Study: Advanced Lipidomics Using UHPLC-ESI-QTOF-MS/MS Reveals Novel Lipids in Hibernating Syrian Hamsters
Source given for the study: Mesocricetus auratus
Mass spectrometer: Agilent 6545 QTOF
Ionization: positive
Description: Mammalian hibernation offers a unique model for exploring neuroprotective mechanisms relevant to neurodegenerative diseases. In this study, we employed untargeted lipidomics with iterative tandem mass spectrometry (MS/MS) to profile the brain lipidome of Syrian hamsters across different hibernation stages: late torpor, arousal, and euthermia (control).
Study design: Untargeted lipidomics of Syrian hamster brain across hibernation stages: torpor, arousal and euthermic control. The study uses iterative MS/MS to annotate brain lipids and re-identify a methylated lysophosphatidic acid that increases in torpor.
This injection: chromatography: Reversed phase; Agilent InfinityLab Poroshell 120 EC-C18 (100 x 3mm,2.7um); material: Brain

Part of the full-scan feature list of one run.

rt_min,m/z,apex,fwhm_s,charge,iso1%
12.00,810.5951,7.1e2,3,-,-
12.00,865.6475,7.1e2,6,-,-
12.00,151.0961,5.9e2,40,-,-
12.00,935.6573,5.4e2,3,-,-
12.00,804.5892,5.3e2,9,-,-
12.00,752.6583,4.9e2,22,-,-
12.00,568.5455,4.7e2,13,-,-
12.00,712.6195,4.4e2,5,-,-
12.00,651.6022,4.2e2,18,-,-
12.00,709.6457,4.1e2,8,-,-
12.00,701.5727,3.2e2,9,-,-
12.01,550.6283,1.6e3,23,1,44
12.01,858.6536,1.3e3,5,1,61
12.01,740.6392,9.2e2,7,-,-
12.01,839.7052,8.8e2,10,-,-
12.01,585.4452,7.8e2,30,-,-
12.01,367.3351,7.6e2,27,-,-
12.01,769.6639,7.5e2,16,-,-
12.01,856.7074,6.2e2,4,-,-
12.01,415.2734,6.0e2,38,-,-
12.01,753.6647,5.8e2,20,-,-
12.01,869.6829,5.7e2,6,-,-
12.01,788.5555,5.7e2,22,-,-
12.01,444.3090,5.7e2,13,-,-
12.01,715.5878,5.5e2,32,-,-
12.01,410.3233,5.0e2,5,-,-
12.01,694.6321,4.7e2,19,-,-
12.01,419.3153,4.4e2,13,-,-
12.01,790.5612,4.0e2,8,-,-
12.01,659.5172,3.6e2,3,-,-
12.01,495.4792,3.1e2,10,-,-
12.02,537.3949,1.6e3,23,1,40
12.02,621.5200,1.4e3,27,1,39
12.02,737.5392,1.0e3,15,1,53
12.02,680.4799,9.8e2,25,-,-
12.02,602.5736,9.2e2,7,-,-
12.02,539.5145,4.7e2,31,-,-
12.02,830.6007,4.5e2,7,-,-
12.02,401.3468,4.2e2,69,-,-
12.02,312.3639,4.2e2,5,-,-
12.02,580.5808,4.1e2,12,-,-
12.02,682.6271,4.1e2,6,-,-
12.02,759.5215,3.7e2,17,-,-
12.02,294.2055,3.5e2,6,-,-
12.02,140.1428,3.2e2,7,-,-
12.04,916.6831,1.5e3,4,-,-
12.04,650.6436,1.1e3,4,-,-
12.04,681.6682,9.7e2,5,-,-
12.04,664.5896,8.9e2,7,-,-
12.04,643.5967,8.8e2,7,1,54
12.04,622.6135,8.3e2,4,-,-
12.04,669.5430,6.4e2,7,-,-
12.04,525.4988,5.2e2,32,-,-
12.04,554.5325,5.2e2,11,-,-
12.04,853.7186,5.0e2,6,-,-
12.04,626.5736,3.1e2,6,-,-
12.05,845.6786,1.4e3,6,-,-
12.05,781.6671,1.0e3,22,1,63
12.05,865.7192,8.5e2,8,-,-
12.05,787.5531,7.5e2,15,-,-
12.05,806.6820,7.0e2,6,-,-
12.05,534.4421,6.8e2,36,-,-
12.05,698.6655,6.3e2,5,-,-
12.07,790.6863,1.8e3,5,-,-
12.07,685.4352,1.6e3,12,1,58
12.07,846.6216,1.5e3,25,1,47
12.07,634.6124,1.3e3,6,1,51
12.07,104.1072,1.2e3,6,-,-
12.07,919.6818,1.2e3,4,1,61
12.07,724.6902,1.2e3,5,-,-
12.07,656.5953,1.1e3,5,-,-
12.07,608.6019,9.5e2,10,-,-
12.07,807.6875,8.2e2,7,-,-
12.07,737.6364,7.2e2,7,-,-
12.07,538.5329,5.0e2,14,-,-
12.07,234.1854,4.3e2,9,-,-
12.07,876.2665,4.2e2,6,-,-
12.07,607.5741,4.1e2,14,-,-
12.07,553.3709,3.5e2,10,-,-
12.07,517.4157,3.3e2,11,-,-
12.07,750.5576,3.3e2,6,-,-
12.09,593.5981,1.8e3,6,1,60
12.09,833.7030,1.6e3,5,-,-
12.09,599.4608,1.1e3,30,-,-
12.09,623.5714,8.7e2,9,-,-
12.09,729.6032,5.2e2,7,-,-
12.09,725.6059,5.1e2,23,-,-
12.11,855.7083,1.8e3,4,-,-
12.11,827.7015,1.7e3,6,-,-
12.11,854.6513,1.4e3,5,-,-
12.11,741.6421,9.8e2,15,-,-
12.11,727.6163,5.5e2,7,-,-
12.11,867.7343,5.3e2,28,-,-
12.11,100.0757,5.1e2,74,-,-
12.11,754.6416,5.1e2,14,-,-
12.11,772.6501,3.7e2,8,-,-
12.13,884.5728,1.2e3,4,1,58
12.13,858.7015,7.8e2,5,-,-
12.13,396.3074,5.8e2,13,-,-
12.13,196.1808,4.9e2,100,-,-
12.13,762.6088,4.3e2,8,-,-
12.14,613.4762,1.2e3,35,-,-
12.14,856.6797,1.1e3,5,1,73
12.14,804.6492,7.9e2,7,-,-
12.14,753.6353,5.9e2,22,-,-
12.14,410.3241,5.8e2,4,-,-
12.14,862.7011,5.6e2,5,-,-
12.14,900.5666,5.2e2,4,-,-
12.14,629.5005,4.0e2,16,-,-
12.14,1062.8142,4.0e2,8,-,-
12.14,641.5068,3.4e2,15,-,-
12.16,800.6937,1.5e3,4,-,-
12.16,579.5370,1.1e3,6,1,36
12.16,868.6031,7.8e2,23,1,57
12.16,873.6438,6.7e2,19,-,-
12.16,682.6194,5.5e2,6,-,-
12.16,615.5697,5.2e2,8,-,-
12.16,822.6347,5.0e2,5,-,-
12.16,980.8482,4.9e2,11,-,-
12.18,671.5594,9.9e2,5,-,-
12.18,537.5330,8.2e2,33,-,-
12.18,896.7620,7.3e2,6,-,-
12.18,667.6007,6.6e2,21,-,-
12.18,681.6138,5.7e2,23,-,-
12.18,119.0892,4.6e2,34,-,-
12.18,890.5843,4.6e2,23,-,-
12.18,709.6450,3.6e2,7,-,-
12.18,833.2388,3.4e2,7,-,-
12.19,599.5752,7.6e2,5,-,-
12.19,797.6934,5.2e2,18,-,-
12.19,783.6787,4.8e2,15,-,-
12.19,756.6369,3.9e2,15,-,-
12.21,603.5317,1.7e3,5,1,47
12.21,622.6124,1.6e3,4,-,-
12.21,644.5949,1.2e3,4,-,-
12.21,598.5780,1.1e3,4,-,-
12.21,551.5422,8.7e2,11,-,-
12.21,163.9683,8.5e2,120,-,-
12.21,657.6101,5.7e2,9,-,-
12.21,563.5416,4.7e2,6,-,-
12.21,419.3506,2.8e2,6,-,-
12.22,668.6518,1.4e3,7,1,36
12.22,934.6924,1.3e3,5,-,-
12.22,776.6516,1.1e3,7,1,44
12.22,656.5827,7.6e2,20,-,-
12.22,629.5505,5.6e2,4,-,-
12.22,298.3464,5.5e2,57,-,-
12.22,674.6276,5.3e2,7,-,-
12.22,753.6685,3.9e2,6,-,-
12.22,210.1958,3.2e2,17,-,-
12.22,735.6237,2.6e2,9,-,-
12.24,857.7211,1.7e3,5,-,-
12.24,790.6757,1.5e3,6,-,-
12.24,697.6095,1.0e3,8,1,62
12.24,842.7120,1.0e3,6,-,-
12.24,553.5293,1.0e3,29,-,-
12.24,824.7070,9.9e2,13,-,-
12.24,825.7019,9.0e2,12,-,-
12.24,841.7188,8.8e2,6,-,-
12.24,652.6406,8.6e2,9,-,-
12.24,856.7206,8.3e2,5,-,-
12.24,568.5620,5.8e2,14,-,-
12.24,785.6655,5.4e2,12,-,-
12.24,908.2566,4.6e2,5,-,-
12.24,607.6127,4.3e2,11,-,-
12.24,763.6491,3.2e2,5,-,-
12.24,158.1536,2.7e2,12,-,-
12.26,772.6225,1.4e3,7,1,51
12.26,1090.8460,1.1e3,8,-,-
12.26,552.5447,5.0e2,12,-,-
12.26,429.3758,4.2e2,53,-,-
12.26,178.1337,4.2e2,26,-,-
12.26,476.4160,4.1e2,10,-,-
12.26,506.3893,3.8e2,40,-,-
12.26,631.5671,3.6e2,10,-,-
12.26,761.5890,3.0e2,11,-,-
12.29,818.6625,1.3e3,5,1,53
12.29,928.7475,8.6e2,7,-,-
12.29,740.6392,6.4e2,8,-,-
12.29,566.5655,5.0e2,25,-,-
12.29,169.9665,4.7e2,46,-,-
12.29,165.9650,4.2e2,40,-,-
12.29,398.2318,3.4e2,8,-,-
12.29,285.3342,3.3e2,15,-,-
12.29,703.5403,2.9e2,12,-,-
12.31,902.7322,1.4e3,7,1,57
12.31,589.5301,1.1e3,26,1,48
12.31,866.6596,9.6e2,7,1,41
12.31,809.6975,6.8e2,27,-,-
12.31,333.3343,5.3e2,30,-,-
12.31,789.6219,3.4e2,6,-,-
12.31,465.3892,3.0e2,8,-,-
12.33,1054.2957,1.9e3,4,-,-
12.33,1064.8360,1.7e3,5,-,-
12.33,1056.2942,1.6e3,4,-,-
12.33,624.6175,1.6e3,27,1,31
12.33,1032.7952,7.1e2,7,-,-
12.33,838.7353,6.0e2,34,-,-
12.33,388.3168,4.2e2,87,-,-
12.33,601.4788,2.4e2,8,-,-
12.35,726.7073,9.8e2,6,-,-
12.35,723.6596,3.6e2,10,-,-
12.35,671.6258,3.4e2,6,-,-
12.38,808.6189,1.1e3,6,-,-
12.38,655.5984,9.5e2,6,-,-
12.38,879.7083,8.5e2,13,-,-
12.38,619.5259,4.8e2,11,-,-
12.38,992.9413,4.2e2,8,-,-
12.38,312.3625,3.6e2,37,-,-
12.38,621.5233,3.5e2,7,-,-
12.40,817.7141,1.5e3,4,-,-
12.40,823.7129,8.4e2,27,-,-
12.40,839.7059,7.2e2,10,1,64
12.40,1035.3555,5.7e2,6,1,77
12.40,636.6367,4.1e2,11,-,-
12.40,732.5449,3.8e2,13,-,-
12.43,435.3787,6.4e2,139,-,-
12.43,100.1122,5.3e2,35,-,-
12.43,456.2853,4.4e2,45,-,-
12.43,327.3806,4.3e2,24,-,-
12.43,760.5825,4.1e2,32,-,-
12.43,924.0135,2.9e2,27,-,-
12.43,842.6962,2.9e2,8,-,-
12.45,1130.3143,1.7e3,6,-,-
12.45,1128.3141,1.7e3,7,-,-
12.45,957.7364,5.0e2,11,-,-
12.45,596.5912,5.0e2,29,-,-
12.45,621.6289,4.0e2,10,-,-
12.45,709.6442,3.6e2,6,-,-
12.47,837.7298,1.2e3,19,-,-
12.47,858.6946,8.6e2,7,1,57
12.47,852.7482,7.9e2,29,1,70
12.47,128.1255,6.4e2,45,-,-
12.47,811.7138,4.5e2,14,-,-
12.47,172.1149,4.1e2,20,-,-
12.47,672.5259,4.0e2,32,-,-
12.47,405.3679,3.7e2,24,-,-
12.47,118.1230,3.4e2,28,-,-
12.47,400.3449,3.1e2,14,-,-
12.47,166.1593,2.9e2,26,-,-
12.50,579.5770,6.0e2,39,-,-
12.50,657.5846,5.3e2,20,-,-
12.50,824.7189,4.8e2,13,-,-
12.50,810.7138,4.4e2,16,-,-
12.50,198.9928,4.3e2,19,-,-
12.50,841.6933,3.8e2,11,-,-
12.50,635.6458,3.4e2,7,-,-
12.50,244.9549,3.3e2,25,-,-
12.52,726.6444,5.6e2,10,-,-
12.52,740.7223,3.7e2,6,-,-
12.52,234.1854,3.6e2,11,-,-
12.54,1093.8702,8.3e2,7,-,-
12.54,937.7386,7.9e2,6,-,-
12.54,753.5456,7.6e2,8,-,-
12.54,830.6985,7.0e2,10,1,72
12.54,157.1401,5.2e2,38,-,-
12.54,627.6042,3.9e2,8,-,-
12.57,732.6170,1.4e3,7,-,-
12.57,684.6153,6.0e2,8,-,-
12.57,384.3624,5.6e2,50,-,-
12.59,1203.3327,1.7e3,6,1,95
12.59,326.3781,1.5e3,189,-,-
12.59,1202.3331,1.4e3,6,-,-
12.59,855.7070,6.4e2,13,1,78
12.59,824.7274,3.9e2,9,-,-
12.61,872.7105,1.7e3,8,1,61
12.61,737.5559,1.4e3,10,1,45
12.61,851.7444,1.3e3,24,-,-
12.61,638.6271,1.2e3,24,-,-
12.61,855.7013,8.4e2,11,-,-
12.61,800.7146,4.9e2,14,-,-
12.61,389.3961,3.8e2,13,-,-
12.61,846.6922,3.7e2,6,-,-
12.61,285.3344,3.4e2,26,-,-
12.61,621.6279,3.2e2,10,-,-
12.64,710.7112,6.8e2,6,-,-
12.64,294.2060,4.6e2,120,-,-
12.64,399.0214,3.1e2,25,-,-
12.64,814.6783,2.5e2,6,-,-
12.66,865.7604,1.1e3,23,1,71
12.66,754.7381,6.3e2,12,-,-
12.66,696.6908,5.5e2,13,-,-
12.66,238.0923,4.2e2,25,-,-
12.68,683.6291,6.9e2,6,-,-
12.68,443.3450,4.8e2,40,-,-
12.68,385.1781,4.5e2,59,-,-
12.68,242.2844,4.4e2,51,-,-
12.68,647.5585,4.3e2,5,-,-
12.68,102.0912,3.8e2,6,-,-
12.68,325.2268,3.8e2,8,-,-
12.70,388.2539,1.3e3,371,-,-
12.70,870.7239,5.9e2,16,-,-
12.70,506.3899,4.9e2,42,-,-
12.70,327.0017,4.6e2,44,-,-
12.70,449.3945,4.4e2,59,-,-
12.70,437.3530,3.0e2,7,-,-
12.72,1277.3533,1.3e3,5,1,109
12.72,1276.3531,9.5e2,5,-,-
12.72,968.8039,7.3e2,4,-,-
12.72,994.8198,7.3e2,4,-,-
12.72,969.8065,7.2e2,3,-,-
12.72,1052.8714,7.1e2,4,-,-
12.72,1014.8021,5.4e2,15,-,-
12.72,684.6227,5.1e2,5,-,-
12.72,585.4766,3.8e2,27,-,-
12.72,824.7353,3.2e2,11,-,-
12.72,132.1382,3.0e2,8,-,-
12.74,652.6443,9.1e2,30,-,-
12.74,578.9865,4.5e2,51,-,-
12.74,395.3560,4.3e2,36,-,-
12.74,336.3113,3.3e2,7,-,-
12.74,190.1257,3.2e2,14,-,-
12.74,607.0174,2.8e2,16,-,-
12.75,869.7200,9.3e2,13,-,-
12.75,717.5806,3.9e2,3,-,-
12.75,256.9768,2.7e2,18,-,-
12.75,879.7761,1.3e3,27,1,61
12.75,1013.7980,8.2e2,11,-,-
12.75,697.6486,4.8e2,13,-,-
12.75,447.3465,4.3e2,37,-,-
12.78,812.6552,1.6e3,5,1,64
12.78,817.6110,6.0e2,3,-,-
12.78,239.0227,4.3e2,24,-,-
12.78,739.6600,3.2e2,9,-,-
12.78,839.7485,2.9e2,13,-,-
12.80,607.6031,4.2e2,20,-,-
12.80,227.1751,3.4e2,19,-,-
12.80,194.1185,3.2e2,10,-,-
12.80,298.3458,3.1e2,6,-,-
12.82,610.6092,5.0e2,6,-,-
12.82,234.1852,4.0e2,16,-,-
12.82,649.6609,2.9e2,5,-,-
12.84,753.6718,1.1e3,10,1,46
12.84,666.6586,1.1e3,24,-,-
12.84,659.5120,3.7e2,10,-,-
12.84,185.1680,3.6e2,34,-,-
12.84,608.6066,3.3e2,14,-,-
12.84,575.4677,3.1e2,11,-,-
12.84,760.5824,3.0e2,11,-,-
12.84,403.2339,2.9e2,13,-,-
12.86,1351.3727,1.1e3,5,1,100
12.86,725.6536,7.9e2,6,1,67
12.86,712.6446,7.0e2,8,-,-
12.86,1350.3705,6.4e2,5,-,-
12.86,768.9842,3.4e2,14,-,-
12.88,383.3297,8.2e2,4,-,-
12.88,893.7926,7.3e2,23,1,68
12.88,779.6868,4.3e2,15,-,-
12.88,480.9888,4.0e2,44,-,-
12.88,202.2162,3.8e2,21,-,-
12.91,842.7070,5.5e2,13,1,73
12.91,399.0224,4.3e2,18,-,-
12.91,644.9950,3.8e2,52,-,-
12.91,311.0069,3.1e2,10,-,-
12.91,210.1971,2.9e2,9,-,-
12.91,724.5179,2.4e2,6,-,-
12.93,805.7024,5.9e2,16,1,68
12.93,895.7683,3.1e2,8,-,-
12.93,909.7550,2.6e2,8,-,-
12.93,581.5617,2.4e2,11,-,-
12.95,909.8107,3.6e2,13,-,-
12.95,107.9668,3.1e2,13,-,-
12.96,962.9114,4.8e2,9,1,93
12.96,866.7701,4.5e2,14,-,-
12.96,118.1230,4.0e2,43,-,-
12.96,452.9936,3.7e2,44,-,-
12.96,738.7432,7.5e2,9,-,-
12.96,601.4735,5.2e2,94,-,-
12.96,831.7173,5.2e2,13,1,73
12.96,456.2849,4.9e2,17,-,-
12.96,392.2875,4.8e2,75,-,-
12.96,244.9538,3.9e2,16,-,-
12.96,384.3622,3.2e2,11,-,-
12.99,723.6395,1.1e3,5,1,49
12.99,711.6612,6.6e2,6,-,-
12.99,680.6763,6.6e2,26,-,-
12.99,782.7705,6.2e2,6,-,-
12.99,996.8342,6.0e2,5,-,-
12.99,767.6902,5.0e2,30,-,-
12.99,178.1336,4.8e2,87,-,-
12.99,724.7201,4.3e2,11,-,-
12.99,393.0071,3.0e2,20,-,-
13.01,897.7499,1.8e3,15,1,65
13.01,856.7229,4.7e2,16,1,75
13.01,312.3626,3.6e2,23,-,-
13.04,793.7056,7.6e2,23,-,-
13.04,377.3278,4.8e2,11,-,-
13.04,372.3205,3.8e2,33,-,-
13.04,590.4622,3.8e2,21,-,-
13.04,1041.8281,3.4e2,8,-,-
13.04,509.0211,3.3e2,9,-,-
13.06,907.8071,8.0e2,31,1,66
13.06,534.9959,3.4e2,9,-,-
13.06,389.3952,3.3e2,8,-,-
13.06,549.5073,3.2e2,13,-,-
13.08,463.3164,4.7e2,55,-,-
13.08,778.6910,4.4e2,5,-,-
13.08,443.3460,3.8e2,27,-,-
13.11,819.7174,7.0e2,13,1,78
13.11,595.5867,2.9e2,11,-,-
